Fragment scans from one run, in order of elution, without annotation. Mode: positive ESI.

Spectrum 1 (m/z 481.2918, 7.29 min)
355.223   58; 356.225   13; 357.233   1; 373.233   2; 479.312   1; 481.291   100

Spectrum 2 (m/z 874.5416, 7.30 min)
284.159   13; 296.196   40; 300.154   54; 327.200   17; 381.249   50; 397.239   17; 412.249   18; 413.238   71; 414.243   18; 481.294   15; 482.295   28; 496.314   17; 498.293   100; 499.290   26; 509.304   21; 512.307   48; 513.308   16; 523.322   18; 608.382   19; 610.391   22; 612.407   59; 613.419   17; 622.398   13; 626.360   14; 711.399   28; 725.421   31; 726.423   20; 839.535   20

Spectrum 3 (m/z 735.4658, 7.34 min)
184.075   100; 207.101   12; 211.060   13; 223.131   14; 263.125   12; 317.211   11; 333.202   17; 335.218   17; 351.175   11; 379.282   24; 389.227   13; 391.241   12; 445.255   12; 446.263   12; 461.283   13; 463.265   42; 475.264   13; 477.277   10; 485.281   11; 487.268   29; 501.282   17; 517.344   11; 559.288   10; 575.354   18; 613.370   14; 647.378   55; 648.380   18; 735.469   14

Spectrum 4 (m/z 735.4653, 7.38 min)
184.075   100; 207.100   22; 211.058   14; 221.116   14; 263.125   29; 317.207   16; 333.202   21; 335.147   19; 335.221   27; 349.162   14; 391.243   15; 405.263   17; 407.241   30; 423.236   35; 435.237   25; 447.235   32; 449.248   14; 461.251   17; 487.267   33; 488.272   13; 501.278   15; 557.345   23; 573.366   16; 575.354   43; 576.358   13; 589.371   16; 607.345   21; 647.375   25

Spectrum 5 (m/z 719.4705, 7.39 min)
184.075   100; 207.101   29; 223.131   19; 263.126   40; 311.147   25; 317.204   17; 335.146   25; 335.216   27; 391.248   16; 405.257   29; 407.239   23; 421.260   17; 423.233   43; 424.237   16; 435.234   35; 447.230   31; 449.247   26; 463.263   38; 487.265   33; 557.352   25; 559.361   57; 573.373   32; 575.356   57; 577.519   35; 591.351   31; 631.382   49; 632.382   24; 719.475   24

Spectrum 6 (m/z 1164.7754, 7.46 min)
184.071   1; 256.123   1; 282.144   1; 296.194   1; 300.158   3; 327.202   1; 413.236   5; 414.244   1; 498.293   7; 512.304   5; 513.313   1; 612.394   2; 711.393   2; 725.421   2; 726.422   1; 774.510   3; 775.502   1; 776.529   1; 808.578   1; 809.586   1; 810.453   1; 824.497   2; 838.539   1; 895.533   3; 896.529   2; 909.537   2; 1162.757   2; 1164.778   100

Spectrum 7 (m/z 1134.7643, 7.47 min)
259.142   1; 296.197   1; 300.158   1; 413.233   1; 482.301   1; 497.306   1; 498.291   3; 512.313   2; 708.526   1; 708.561   1; 710.666   1; 711.396   1; 711.671   1; 725.422   2; 726.416   1; 744.499   5; 745.505   2; 746.508   1; 758.508   1; 810.468   1; 824.506   1; 909.550   1; 911.546   1; 930.623   1; 931.639   1; 1132.647   1; 1132.756   4; 1134.767   100

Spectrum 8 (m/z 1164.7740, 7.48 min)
184.075   13; 282.150   11; 300.153   40; 381.246   16; 413.240   59; 498.288   59; 499.292   17; 512.306   33; 513.310   29; 592.396   13; 593.375   9; 612.399   10; 626.348   18; 634.379   13; 711.401   13; 712.406   10; 725.415   22; 726.431   15; 739.425   10; 824.509   11; 825.500   11; 895.517   31; 896.508   16; 909.535   22; 911.550   12; 923.568   11; 1162.758   100; 1164.779   61

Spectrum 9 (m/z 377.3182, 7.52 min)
95.094   3; 107.092   11; 121.105   4; 129.072   4; 141.069   3; 142.081   8; 143.087   2; 144.097   3; 149.136   16; 150.142   4; 155.093   2; 157.104   100; 158.107   12; 159.119   51; 160.123   5; 171.120   9; 173.136   3; 183.118   5; 197.133   8; 199.149   3; 209.131   4; 211.154   3; 235.146   2; 237.164   4; 251.181   6; 252.187   4; 253.197   6; 377.320   39

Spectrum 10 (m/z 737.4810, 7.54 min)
139.039   28; 183.102   20; 184.075   100; 185.077   14; 186.081   13; 195.102   13; 207.098   18; 211.062   20; 223.132   39; 239.127   24; 253.101   12; 263.128   15; 267.122   13; 311.146   24; 319.225   23; 323.149   28; 333.201   20; 335.142   25; 337.226   15; 423.232   12; 433.254   13; 449.249   14; 461.255   24; 517.352   38; 518.354   15; 649.397   21; 703.475   13; 737.482   40

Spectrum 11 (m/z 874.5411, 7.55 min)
282.144   18; 296.197   19; 300.154   45; 381.248   25; 382.251   10; 412.250   14; 413.238   59; 414.239   17; 498.293   100; 499.295   24; 509.309   15; 512.308   36; 523.326   15; 608.379   25; 610.391   27; 611.396   11; 612.406   23; 626.361   11; 632.376   19; 711.407   34; 712.408   16; 725.421   26; 726.424   13; 810.482   10; 824.493   9; 825.488   11; 839.536   16; 859.501   11

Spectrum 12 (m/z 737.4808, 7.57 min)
184.075   66; 207.099   47; 211.059   43; 223.132   58; 263.126   59; 295.150   26; 311.148   25; 322.140   37; 323.144   33; 333.202   25; 335.146   46; 349.166   28; 405.226   30; 405.258   28; 406.230   29; 407.239   48; 421.254   28; 423.235   86; 435.232   46; 447.236   39; 519.260   27; 559.355   36; 573.339   28; 577.370   88; 578.369   35; 607.345   44; 649.390   29; 737.483   100

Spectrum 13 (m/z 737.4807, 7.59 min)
139.040   24; 184.075   44; 207.101   33; 211.058   33; 223.131   43; 253.105   26; 263.125   55; 277.136   23; 322.139   29; 323.144   30; 333.202   23; 335.146   58; 349.161   31; 389.227   28; 405.258   25; 407.240   47; 423.235   73; 435.233   34; 447.234   43; 461.251   27; 519.255   27; 559.360   35; 573.339   33; 577.368   91; 578.375   25; 591.383   24; 607.343   47; 737.479   100

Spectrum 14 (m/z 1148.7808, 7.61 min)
184.076   1; 284.156   1; 296.196   1; 300.159   2; 397.246   1; 413.241   2; 482.295   1; 483.308   1; 498.292   3; 499.287   1; 512.315   1; 567.346   1; 593.266   1; 612.409   2; 613.413   1; 695.441   1; 711.410   1; 725.418   2; 739.436   1; 758.514   6; 759.527   1; 760.508   1; 806.560   1; 810.471   1; 895.517   1; 944.637   1; 1146.763   6; 1148.783   100

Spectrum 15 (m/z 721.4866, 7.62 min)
184.077   100; 207.103   26; 211.061   23; 221.115   25; 223.130   22; 256.129   24; 263.126   38; 295.155   23; 335.150   28; 351.211   22; 369.226   86; 377.226   25; 407.236   32; 423.231   39; 447.234   51; 461.252   23; 479.263   23; 503.258   29; 559.358   30; 561.376   34; 563.353   39; 577.367   61; 577.514   64; 578.374   23; 578.525   42; 591.348   50; 592.349   34; 721.490   38

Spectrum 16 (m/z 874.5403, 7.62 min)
282.146   23; 296.196   22; 300.155   54; 327.200   12; 381.248   31; 412.255   19; 413.240   90; 414.243   11; 498.290   100; 499.297   26; 509.305   26; 512.307   40; 513.313   22; 523.324   25; 608.373   21; 609.371   11; 610.394   39; 611.409   17; 612.407   33; 613.411   12; 622.393   11; 624.408   12; 711.403   41; 725.420   36; 726.429   16; 810.475   13; 824.487   15; 853.556   11

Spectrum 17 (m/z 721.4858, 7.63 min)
184.074   65; 207.101   25; 239.128   19; 263.126   28; 335.148   16; 351.179   15; 351.216   32; 369.217   22; 377.232   19; 423.236   16; 445.255   16; 447.235   100; 448.242   32; 449.253   15; 461.249   31; 479.262   45; 480.258   15; 559.356   26; 563.355   17; 573.347   22; 577.371   44; 577.526   22; 578.374   21; 578.528   19; 591.352   86; 592.352   35; 631.367   19; 721.485   42

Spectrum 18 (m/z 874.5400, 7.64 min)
282.144   20; 296.195   30; 300.157   46; 381.250   35; 382.258   17; 399.222   12; 412.255   19; 413.239   76; 414.241   19; 497.311   13; 498.291   100; 499.296   14; 509.309   18; 512.308   43; 513.308   13; 523.327   19; 608.375   27; 609.379   12; 610.388   32; 611.396   13; 612.407   38; 622.391   12; 626.355   16; 711.408   38; 725.417   44; 726.430   17; 824.493   13; 839.543   21

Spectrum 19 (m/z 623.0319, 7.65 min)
204.974   6; 269.938   8; 287.948   7; 289.943   8; 290.929   5; 291.938   4; 309.954   4; 324.224   5; 331.954   16; 351.960   9; 353.953   5; 354.942   4; 373.968   6; 391.973   4; 393.971   27; 395.967   5; 413.975   20; 415.973   16; 455.986   23; 457.981   8; 475.993   25; 477.989   41; 540.006   100; 541.007   10; 558.017   37; 559.021   4; 620.705   4; 623.032   92

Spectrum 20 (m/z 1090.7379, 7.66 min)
151.114   1; 165.091   1; 300.157   1; 315.176   1; 329.231   1; 381.249   1; 413.247   1; 498.275   1; 501.333   2; 631.421   2; 633.387   1; 689.445   1; 703.473   1; 704.451   1; 712.376   1; 715.449   1; 744.506   5; 745.501   3; 746.499   1; 748.496   1; 900.566   1; 915.561   1; 930.618   1; 931.629   1; 933.571   1; 1041.748   1; 1088.760   1; 1090.739   100

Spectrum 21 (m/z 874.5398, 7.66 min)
282.145   17; 296.196   29; 300.157   44; 313.186   14; 327.197   14; 381.250   39; 382.252   11; 398.244   12; 412.253   16; 413.241   65; 414.241   13; 498.292   100; 499.294   29; 509.309   14; 512.307   47; 513.311   13; 523.323   13; 608.379   27; 610.386   34; 612.408   27; 626.348   12; 632.367   13; 709.425   11; 711.405   23; 725.422   47; 726.428   16; 837.517   13; 838.525   12

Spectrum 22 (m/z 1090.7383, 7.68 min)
169.127   4; 333.205   5; 515.261   5; 589.334   6; 603.347   6; 615.339   4; 627.338   4; 629.239   4; 631.418   9; 632.418   4; 702.449   7; 703.452   5; 739.441   4; 744.507   11; 745.494   5; 753.449   4; 787.465   4; 808.586   4; 913.558   4; 931.590   5; 933.554   11; 934.561   4; 947.583   4; 948.589   4; 1005.572   5; 1059.675   4; 1088.744   5; 1090.737   100

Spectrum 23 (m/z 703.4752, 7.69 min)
184.075   100; 211.060   4; 223.126   7; 263.127   5; 269.192   4; 317.207   4; 323.144   5; 333.198   7; 335.219   28; 389.224   6; 391.246   20; 392.246   6; 449.248   4; 449.302   4; 463.271   10; 464.267   6; 533.340   5; 563.355   5; 573.335   14; 574.345   6; 574.376   5; 575.354   64; 576.357   18; 615.386   23; 616.386   9; 617.401   6; 685.463   8; 703.468   14

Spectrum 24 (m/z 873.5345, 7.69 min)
282.146   20; 296.199   33; 300.155   63; 313.183   13; 381.249   56; 412.253   26; 413.240   85; 414.240   24; 498.292   100; 499.296   36; 509.309   21; 512.305   56; 513.310   16; 523.324   23; 608.376   31; 610.389   50; 611.402   13; 612.407   25; 613.411   13; 626.356   15; 711.405   39; 725.429   40; 726.422   23; 736.444   15; 810.474   17; 824.498   16; 837.516   21; 839.544   15

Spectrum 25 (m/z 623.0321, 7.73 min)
125.995   4; 287.946   5; 289.945   7; 290.926   4; 291.939   6; 329.959   5; 331.953   10; 333.953   5; 349.964   6; 351.959   9; 393.969   19; 394.967   4; 395.965   4; 413.977   13; 415.973   14; 455.987   19; 457.981   6; 475.994   21; 477.988   39; 478.984   5; 540.006   98; 541.009   9; 558.018   32; 559.022   5; 620.711   5; 623.032   100

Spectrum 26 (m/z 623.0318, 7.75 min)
125.997   4; 269.938   4; 287.946   5; 289.947   6; 290.930   4; 291.939   4; 329.959   5; 331.952   13; 351.960   6; 352.945   4; 353.957   5; 391.975   5; 393.969   25; 395.968   5; 411.981   4; 413.976   16; 415.971   15; 455.986   18; 457.983   5; 475.993   25; 477.988   42; 478.980   4; 540.006   100; 541.010   13; 558.017   32; 623.034   94

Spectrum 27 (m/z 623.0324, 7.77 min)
204.977   4; 269.936   4; 287.949   5; 289.942   8; 290.924   6; 291.939   6; 311.948   4; 329.960   5; 331.953   15; 333.948   4; 351.960   5; 352.943   4; 353.955   4; 393.969   25; 395.968   4; 413.977   12; 415.970   15; 455.986   22; 457.983   6; 475.993   27; 477.989   38; 478.985   4; 540.006   100; 541.008   14; 558.017   34; 559.016   5; 620.708   4; 623.033   97

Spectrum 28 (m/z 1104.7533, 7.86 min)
300.293   1; 413.241   1; 453.307   1; 498.287   2; 501.348   1; 512.296   1; 524.344   1; 646.607   1; 647.409   1; 649.422   1; 664.627   1; 665.641   1; 680.651   2; 681.652   1; 682.636   17; 683.636   9; 684.639   2; 718.445   1; 725.403   1; 758.512   6; 759.516   2; 760.494   1; 760.531   1; 761.510   1; 944.661   2; 945.649   1; 1102.732   1; 1104.756   100

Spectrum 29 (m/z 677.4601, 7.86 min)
139.040   32; 195.098   24; 209.116   32; 211.058   100; 223.129   76; 267.122   44; 279.159   28; 281.137   28; 295.149   22; 303.157   28; 309.203   27; 311.149   29; 321.169   24; 335.218   32; 351.176   44; 362.170   41; 375.175   37; 391.243   43; 393.221   23; 403.249   32; 433.254   23; 445.252   51; 446.259   35; 463.271   67; 487.266   25; 571.355   30; 589.371   93; 590.374   48

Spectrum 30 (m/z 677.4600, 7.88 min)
207.101   21; 209.118   10; 211.059   17; 223.133   17; 263.126   18; 279.154   8; 303.158   12; 311.149   14; 323.145   12; 335.220   11; 351.180   11; 391.244   16; 423.232   12; 435.236   11; 445.259   13; 446.258   13; 463.266   60; 464.267   13; 475.267   13; 487.266   100; 488.272   28; 557.344   19; 558.351   9; 571.359   8; 575.357   42; 576.362   13; 589.370   45; 590.373   19

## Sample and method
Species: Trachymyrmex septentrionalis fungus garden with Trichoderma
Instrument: impact
Sample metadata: extract: dichloromethane-methanol 2:1; material: fungus garden; treatment: Trichoderma sp. JKS1921
Study: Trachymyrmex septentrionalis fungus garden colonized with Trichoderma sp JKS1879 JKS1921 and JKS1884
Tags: Fungus garden, Trichoderma
MassIVE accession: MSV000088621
